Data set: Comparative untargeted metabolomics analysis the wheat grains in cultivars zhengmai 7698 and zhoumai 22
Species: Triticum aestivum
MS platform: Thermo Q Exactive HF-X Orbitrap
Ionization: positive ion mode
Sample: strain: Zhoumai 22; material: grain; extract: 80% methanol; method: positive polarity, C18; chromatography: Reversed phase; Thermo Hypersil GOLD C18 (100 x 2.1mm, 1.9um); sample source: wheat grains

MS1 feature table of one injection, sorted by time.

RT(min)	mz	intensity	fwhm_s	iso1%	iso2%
1.46	117.0550	6.0e6	27	-	-
1.46	113.0236	5.7e6	143	-	-
1.46	129.1024	4.8e6	4	-	-
1.46	252.0728	4.1e6	4	-	-
1.46	374.1080	1.7e7	5	21	-
1.46	280.1390	1.4e7	5	14	-
1.46	172.0605	6.9e6	6	-	-
1.46	744.2917	6.5e6	6	32	-
1.46	319.2591	6.1e6	3	-	-
1.46	153.0407	5.7e6	5	-	-
1.46	605.6779	4.0e6	11	-	-
1.47	146.1175	1.3e7	10	-	-
1.47	784.3072	7.2e6	6	31	-
1.47	129.0182	6.4e6	8	-	-
1.47	361.1532	4.2e6	15	-	-
1.48	139.0026	6.1e6	6	-	-
1.49	118.0807	1.2e7	4	-	-
1.49	1062.2565	6.8e6	9	49	-
1.49	294.0032	6.2e6	8	-	-
1.49	533.1359	4.8e6	11	-	-
1.50	558.0876	1.7e7	24	-	-
1.50	900.2039	7.2e6	8	44	-
1.50	738.1511	5.1e6	6	43	-
1.50	784.2205	4.5e6	8	50	-
1.51	524.1498	2.8e7	11	40	-
1.51	851.2637	6.7e6	13	-	-
1.51	452.1097	6.6e6	9	38	-
1.51	516.1613	4.1e6	11	62	-
1.51	720.1404	4.0e6	15	55	-
1.51	650.1976	3.9e6	10	-	-
1.52	150.0583	2.4e7	4	-	-
1.52	686.2499	2.3e7	6	30	9
1.52	362.0968	2.1e7	9	31	-
1.52	524.1965	1.9e7	6	23	-
1.52	776.2339	1.2e7	9	63	-
1.52	614.1825	1.2e7	8	56	-
1.52	695.2082	1.0e7	8	48	-
1.52	605.1762	8.6e6	12	-	-
1.52	533.1552	6.9e6	7	42	-
1.52	451.1095	6.6e6	11	43	-
